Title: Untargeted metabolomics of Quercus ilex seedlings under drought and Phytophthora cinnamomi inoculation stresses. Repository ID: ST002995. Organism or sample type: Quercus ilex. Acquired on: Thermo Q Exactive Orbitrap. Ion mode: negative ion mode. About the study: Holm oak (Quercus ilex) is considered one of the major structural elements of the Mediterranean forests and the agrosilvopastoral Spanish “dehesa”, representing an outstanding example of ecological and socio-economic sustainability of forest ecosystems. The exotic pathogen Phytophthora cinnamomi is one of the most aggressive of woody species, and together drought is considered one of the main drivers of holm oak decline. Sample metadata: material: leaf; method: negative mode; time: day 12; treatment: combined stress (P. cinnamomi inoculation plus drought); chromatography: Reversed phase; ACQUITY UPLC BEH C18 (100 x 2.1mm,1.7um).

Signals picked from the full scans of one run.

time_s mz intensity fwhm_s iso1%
255 451.2185 3.6e5 5 -
256 597.1071 2.1e6 3 25
256 581.0911 1.3e6 3 -
256 519.0906 9.0e5 3 32
256 339.0716 8.2e5 4 -
256 551.1015 6.1e5 3 -
256 391.1225 5.3e5 4 -
256 225.0767 4.3e5 3 -
257 551.0389 1.6e6 4 55
257 437.1088 1.4e6 3 18
257 501.1826 8.2e5 3 -
257 189.0768 6.2e5 4 -
257 297.0249 6.1e5 3 -
257 341.0874 4.8e5 5 -
257 319.1184 4.6e5 3 -
258 603.0702 1.8e6 4 66
258 161.0818 8.6e5 4 -
258 449.0724 8.6e5 7 23
258 594.0650 6.8e5 4 74
258 144.0453 3.4e6 3 -
258 194.9464 2.2e6 60 -
258 181.0506 2.2e6 3 -
258 112.9817 2.1e6 12 -
258 439.1607 2.0e6 4 26
258 216.9283 1.5e6 58 -
258 198.9363 1.3e6 60 -
258 377.0876 9.5e5 5 16
258 256.0226 8.9e5 4 -
258 457.1715 6.7e5 4 -
258 389.0877 6.7e5 3 -
258 286.0121 6.5e5 3 -
258 321.1188 5.7e5 4 -
258 400.1011 4.6e5 3 -
258 265.0715 3.6e5 3 -
259 865.1984 2.5e6 16 49
259 431.1556 1.4e6 4 -
259 647.1981 1.1e6 6 -
259 241.8919 1.0e6 60 -
259 405.0857 9.5e5 3 -
259 584.1059 8.3e5 3 66
259 407.1345 6.1e5 6 24
259 289.1656 5.4e5 3 -
259 652.1325 4.2e5 7 81
259 746.0932 3.9e5 5 72
259 477.1614 3.7e5 2 -
259 249.1342 3.7e5 3 -
259 211.0611 3.6e5 3 -
259 325.0925 3.6e5 4 -
260 112.9818 2.5e6 15 -
260 403.1243 9.2e5 3 -
260 176.9358 9.2e5 60 -
260 359.0982 7.3e5 3 -
260 425.1454 4.7e5 3 -
260 593.1299 3.7e5 3 -
260 447.1403 3.5e5 3 -
261 121.0294 3.6e6 3 8
261 469.1713 2.9e6 3 23
261 219.1236 1.3e6 4 -
261 858.0663 9.0e5 3 77
261 447.1871 6.0e5 3 -
261 485.0913 5.9e5 4 -
261 515.0803 5.0e5 4 -
261 391.0644 4.9e5 3 -
261 436.0882 4.3e5 3 -
261 148.0767 4.2e5 3 -
261 393.1403 3.7e5 4 -
261 257.1030 3.5e5 3 -
262 353.1216 2.8e6 3 17
262 337.1056 2.3e6 3 -
262 291.0122 1.8e6 3 14
262 275.1057 9.5e5 3 -
262 403.0668 7.8e5 4 -
262 327.0508 6.3e5 4 -
263 407.0982 1.6e6 4 21
263 611.0678 5.0e5 4 74
263 567.0965 3.6e6 5 24
263 527.1403 3.4e6 3 23
263 382.1142 2.3e6 3 19
263 551.0807 1.8e6 4 21
263 207.9310 1.4e6 81 -
263 175.0610 1.1e6 4 -
263 521.0906 1.1e6 4 31
263 753.1306 5.4e5 3 -
263 641.1332 4.3e5 3 -
263 190.9284 3.6e5 55 -
264 511.1089 2.8e6 3 23
264 445.1351 1.6e6 3 20
264 165.0191 1.6e6 16 9
264 557.1508 7.6e5 4 -
264 259.0722 6.1e5 4 -
264 485.1452 5.2e5 6 29
264 797.1343 4.7e5 3 -
264 451.0887 4.1e5 6 -
265 489.0805 1.1e6 5 19
265 371.0981 1.0e6 3 -
265 571.2030 9.8e5 3 29
265 467.0361 8.6e5 4 48
265 827.1229 8.3e5 4 42
265 822.0998 7.9e5 4 86
265 635.0419 7.3e5 4 51
265 417.1400 5.3e5 4 -
265 339.0718 4.3e5 3 -
265 727.1299 3.7e5 3 -
265 751.1267 3.5e5 3 -
266 541.1690 2.4e6 4 19
266 511.1793 1.9e6 4 29
266 686.0647 7.9e5 7 83
266 392.0385 7.1e5 4 38
266 557.1852 6.8e5 4 -
266 563.1506 5.7e5 3 -
266 413.1663 4.5e5 4 -
266 407.1193 4.3e5 3 -
266 380.0984 3.9e5 3 -
266 145.0505 3.6e5 6 -
267 647.1979 3.4e6 6 32
267 650.0728 7.3e5 6 58
267 303.0508 7.1e5 4 -
267 539.1399 6.3e5 4 -
267 745.1745 5.5e5 4 26
267 257.1506 4.8e5 4 -
267 643.0577 4.5e5 9 -
267 497.1300 4.2e5 4 -
268 425.1453 3.0e6 4 24
268 523.1663 2.0e6 3 25
268 175.0974 1.8e6 3 -
268 293.0279 9.1e5 3 -
268 455.1559 8.5e5 5 -
268 299.0405 8.2e5 4 -
268 353.0874 7.3e5 3 -
268 579.1494 6.4e5 3 -
268 319.0457 3.6e5 3 -
268 325.1402 9.6e5 3 -
268 807.0943 7.4e5 4 106
268 631.2027 7.3e5 3 34
268 285.0978 5.9e5 3 -
268 407.1556 4.6e5 4 -
269 409.0597 1.2e6 3 -
269 391.1245 7.2e5 3 -
269 172.0978 5.5e5 2 -
269 99.0451 4.0e5 3 -
269 449.2027 3.8e5 4 -
269 551.1012 3.7e5 3 -
270 175.0610 1.5e6 3 -
270 501.1829 1.3e6 3 -
270 453.1192 1.1e6 3 -
270 597.1068 1.1e6 4 29
270 243.0484 9.6e5 3 -
270 331.0669 5.5e5 3 -
270 686.1509 4.8e5 3 -
270 581.0907 3.6e5 3 -
271 323.1167 8.4e5 3 -
271 430.1504 7.7e5 3 28
271 215.0925 7.1e5 3 -
271 358.1296 6.6e5 5 -
271 498.1384 6.5e5 3 23
271 288.9989 6.4e5 4 -
271 482.1222 6.0e5 3 -
271 307.0094 5.9e5 4 -
271 452.1327 4.9e5 3 -
271 233.1029 4.8e5 3 -
271 247.0246 4.3e5 4 -
271 245.0090 3.5e5 4 -
272 415.1244 2.9e6 3 -
272 325.0927 2.6e6 4 20
272 347.1245 5.9e5 3 -
272 677.2081 5.7e5 7 44
272 357.0824 5.6e5 3 -
273 538.0556 1.7e6 3 62
273 429.1037 1.4e6 3 -
273 419.1558 9.4e5 3 -
273 576.0530 6.8e5 3 -
273 361.0927 6.2e5 3 -
273 335.1135 6.0e5 2 -
273 436.0878 5.5e5 9 -
273 526.0564 3.9e5 3 -
273 112.9817 2.4e6 24 -
273 347.0769 2.4e6 3 20
273 259.0722 1.3e6 4 -
273 593.1300 5.4e5 5 40
273 508.1009 4.1e5 4 -
273 261.0879 3.9e5 5 -
274 523.1664 3.4e6 3 20
274 112.9821 2.3e6 5 -
274 371.0981 1.3e6 3 -
274 437.1085 8.7e5 4 -
274 255.1237 5.2e5 2 -
274 597.6082 4.5e5 4 -
275 587.0572 3.3e6 3 52
275 609.0522 8.0e5 3 80
275 601.0544 7.3e5 4 -
275 503.1769 7.2e5 3 -
275 469.0048 6.7e5 3 19
275 618.0573 4.8e5 2 -
276 675.1116 2.4e6 2 -
276 477.1378 2.3e6 4 19
276 493.1539 2.0e6 2 -
276 645.1223 1.7e6 3 -
276 199.0975 9.7e5 4 -
276 431.1192 6.0e5 4 -
276 600.0469 3.9e5 3 -
277 300.1086 3.0e6 3 -
277 491.1228 1.2e6 3 -
277 413.1662 7.6e5 3 -
277 576.1263 7.3e5 4 -
277 414.1016 5.7e5 3 -
277 575.1192 5.3e5 3 -
277 479.1669 5.0e5 5 -
277 389.0875 4.6e5 7 -
278 112.9819 2.4e6 13 -
278 401.0874 1.6e6 3 -
278 663.0620 1.5e6 3 56
278 459.1506 1.3e6 3 -
278 319.0820 1.3e6 4 -
278 395.1191 1.3e6 5 -
278 403.1242 9.2e5 5 -
278 195.0661 8.2e5 3 -
278 471.1505 5.5e5 3 -
278 405.0812 3.6e5 6 -
278 541.0256 3.4e6 3 58
278 229.0691 3.3e6 3 -
278 371.1343 3.1e6 3 -
278 259.0586 2.3e6 3 -
278 241.1080 1.7e6 5 -
278 281.0405 1.0e6 3 -
278 349.0925 7.4e5 2 -
278 593.1848 7.2e5 3 -
278 553.2135 6.4e5 4 -
278 399.0930 5.6e5 4 -
278 333.1188 5.3e5 5 -
278 297.0563 4.9e5 3 -
278 609.2013 4.9e5 3 -
278 427.1457 4.9e5 3 -
278 552.0168 4.6e5 3 -
278 241.0715 4.2e5 4 -
278 131.0711 3.8e5 5 -
279 327.0719 3.1e6 4 15
279 551.0387 2.6e6 3 52
279 429.1036 2.1e6 3 -
279 215.0349 1.5e6 3 -
279 407.1559 1.4e6 4 19
279 323.0325 1.4e6 3 -
279 327.0517 1.2e6 3 -
279 217.0504 8.4e5 3 -
279 439.1607 7.8e5 4 28
279 466.0280 6.7e5 3 35
279 571.2028 6.3e5 5 31
279 168.9892 6.0e5 5 -
279 323.1167 5.9e5 3 -
279 361.1502 5.5e5 4 -
279 497.0923 5.5e5 3 -
279 361.1121 5.0e5 3 -
279 325.0295 4.5e5 3 -
279 617.1299 4.2e5 4 -
279 383.0979 3.7e5 3 -
280 477.0673 1.9e6 5 22
280 467.1192 1.7e6 3 -
280 617.0493 1.3e6 2 62
280 377.0875 5.9e5 3 -
280 415.1034 5.3e5 4 -
280 581.1117 3.7e5 4 -
281 503.1771 1.6e6 3 -
281 583.1641 1.2e6 3 -
281 485.1875 1.2e6 3 -
281 599.1800 1.1e6 3 -
281 611.0675 9.9e5 3 46
281 469.1713 8.9e5 3 -
281 468.0439 7.0e5 3 47
281 377.1240 6.5e5 3 -
281 287.0560 3.8e5 4 -
281 219.1236 3.5e5 3 -
282 403.0644 2.6e6 3 18
282 411.1871 2.1e6 4 19
282 353.1451 1.8e6 2 -
282 512.0590 1.6e6 4 56
282 335.0771 1.4e6 3 -
282 387.0485 9.9e5 3 -
282 501.1765 9.0e5 5 -
282 357.0589 8.9e5 3 -
282 453.1035 8.2e5 3 -
282 409.1714 6.7e5 5 -
282 469.1505 6.0e5 3 -
282 239.0560 5.2e5 3 -
282 387.1296 4.9e5 7 -
282 487.1456 3.8e5 4 -
282 713.1505 3.6e5 3 -
282 363.1659 2.8e6 3 16
282 541.1925 2.8e6 3 24
282 429.1399 1.4e6 4 23
282 159.0661 1.2e6 3 -
282 491.1226 1.0e6 3 -
282 285.1342 7.5e5 3 -
282 609.1815 7.4e5 4 -
282 461.1299 7.2e5 3 -
282 587.1978 6.7e5 3 -
282 515.1377 6.5e5 3 -
282 499.1606 5.5e5 4 -
282 227.0924 5.5e5 2 -
282 303.0872 5.4e5 3 -
282 499.1227 5.3e5 3 -
282 477.1603 4.9e5 3 -
282 508.1006 4.4e5 3 -
282 431.1194 4.0e5 4 -
282 639.1693 3.7e5 6 -
282 435.0930 3.5e5 6 -
283 451.2186 1.7e6 3 22
283 449.2028 1.7e6 4 23
283 579.1714 1.2e6 3 -
283 231.0873 5.7e5 3 -
283 171.0662 4.2e5 6 -
284 287.1499 1.7e6 3 -
284 511.2026 1.4e6 3 -
284 177.0192 8.3e5 3 -
284 521.1871 6.0e5 3 -
284 437.0255 5.9e5 3 -
284 413.1663 5.6e5 3 -
284 425.0145 4.6e5 3 -
284 355.1372 4.3e5 2 -
284 490.9869 3.7e5 3 -
285 293.1242 3.7e6 3 -
285 325.0926 2.8e6 4 -
285 363.1195 1.0e6 4 -
285 517.0955 9.3e5 3 -
285 547.0858 7.2e5 3 -
285 481.0986 7.1e5 3 -
285 197.0454 6.7e5 4 -
285 563.1014 5.0e5 5 -
285 279.1084 4.8e5 3 -
285 263.1135 4.2e5 3 -
286 465.1223 3.0e6 3 16
286 351.1294 2.2e6 4 -
286 189.0767 1.9e6 4 -
286 361.0927 1.4e6 3 -
286 399.0355 1.0e6 3 -
286 387.1061 7.8e5 3 -
286 865.1981 6.6e5 9 59
286 463.1459 6.3e5 4 -
286 325.1134 5.8e5 4 -
286 341.0874 5.0e5 3 -
286 455.1773 4.7e5 4 -
287 477.1378 3.6e6 4 15
287 107.0501 2.1e6 3 -
287 415.1375 2.0e6 3 -
287 569.1696 1.7e6 4 -
287 471.1717 1.6e6 4 21
287 553.1535 1.5e6 4 -
287 439.0857 1.3e6 5 23
287 463.1820 1.2e6 4 -
287 435.1292 9.1e5 3 -
287 469.0756 6.4e5 3 -
287 206.0821 6.1e5 4 -
287 442.1564 4.9e5 3 -
287 152.0433 3.9e5 6 -
287 497.0952 3.9e5 5 -
288 591.1869 2.8e6 4 36
288 527.0644 1.4e6 3 59
288 475.1443 8.4e5 7 27
288 355.1033 8.3e5 4 -
288 545.1254 4.2e5 3 -
288 545.1663 4.1e5 6 -
288 635.2340 3.6e5 6 -
288 285.1342 1.9e6 3 -
288 199.0975 1.3e6 6 11
288 353.1215 9.8e5 3 -
288 391.1221 7.7e5 3 -
288 421.1115 6.7e5 3 -
288 437.1451 6.6e5 3 -
288 515.2339 4.8e5 3 -
288 333.1188 4.6e5 4 -
289 543.1927 2.4e6 3 24
289 225.0767 1.3e6 3 -
289 121.0293 7.6e5 4 -
289 551.2135 7.0e5 3 -
289 298.1770 5.3e5 3 -
289 387.1294 3.9e5 8 -
290 157.0504 2.2e6 3 -
290 407.1554 1.2e6 4 15
290 361.1502 9.0e5 3 -
290 453.1763 8.1e5 3 22
290 359.0769 7.3e5 3 -
290 521.1868 5.0e5 7 -
290 113.0606 4.4e5 3 -
290 219.1235 4.4e5 6 -
290 467.1553 4.2e5 4 -
290 275.1135 4.2e5 4 -
291 112.9818 2.1e6 9 -
291 637.1382 1.6e6 3 -
291 533.1871 1.1e6 5 -
291 662.0547 7.4e5 7 77
292 407.1344 1.3e6 6 -
292 377.0874 1.2e6 5 23
292 398.0878 1.2e6 3 28
292 409.0596 1.1e6 3 -
292 525.2184 9.7e5 5 22
292 373.1500 5.8e5 3 -
292 435.0696 5.2e5 3 -
292 567.2078 3.5e6 2 25
292 401.1448 1.7e6 3 -
292 443.1557 9.6e5 4 30
292 405.0808 9.3e5 4 -
292 621.1978 9.3e5 3 -
